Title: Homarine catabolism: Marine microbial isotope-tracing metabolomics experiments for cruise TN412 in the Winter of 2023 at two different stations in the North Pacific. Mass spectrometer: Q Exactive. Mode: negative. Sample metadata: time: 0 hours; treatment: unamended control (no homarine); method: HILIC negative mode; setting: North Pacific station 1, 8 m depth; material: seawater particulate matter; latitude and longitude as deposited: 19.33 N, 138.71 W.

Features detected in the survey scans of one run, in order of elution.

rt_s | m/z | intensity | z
1206 | 136.051 | 7.8e4 | -
1206 | 228.940 | 3.2e4 | -
1207 | 78.918 | 3.6e4 | -
1207 | 72.008 | 3.1e4 | -
1208 | 118.040 | 3.9e4 | -
1208 | 158.016 | 3.2e4 | -
1208 | 337.906 | 3.1e4 | -
1209 | 232.962 | 2.6e4 | -
1211 | 158.925 | 2.5e4 | -
1213 | 152.983 | 4.9e4 | -
1213 | 171.067 | 3.4e4 | -
1214 | 109.040 | 1.6e5 | -
1214 | 71.013 | 3.3e4 | -
1214 | 328.879 | 2.9e4 | -
1214 | 157.086 | 2.3e4 | -
1215 | 120.056 | 4.2e4 | -
1215 | 237.124 | 4.2e4 | -
1217 | 61.115 | 2.0e5 | -
1217 | 214.081 | 1.2e5 | -
1217 | 61.005 | 6.8e4 | -
1217 | 82.960 | 3.0e4 | -
1217 | 170.027 | 2.3e4 | -
1218 | 276.901 | 2.3e4 | -
1219 | 61.009 | 4.1e4 | -
1220 | 61.027 | 8.0e4 | -
1221 | 294.904 | 3.3e4 | -
1223 | 61.004 | 7.4e4 | -
1223 | 337.906 | 4.2e4 | -
1225 | 61.017 | 7.9e4 | -
1225 | 143.070 | 3.6e4 | -
1225 | 158.934 | 2.9e4 | -
1226 | 72.008 | 3.0e4 | -
1227 | 71.013 | 5.0e4 | -
1227 | 123.901 | 2.9e4 | -
1227 | 157.051 | 2.3e4 | -
1228 | 91.029 | 2.0e5 | -
1228 | 262.907 | 4.9e4 | -
1228 | 110.035 | 4.7e4 | -
1228 | 138.066 | 4.4e4 | -
1228 | 150.066 | 4.1e4 | -
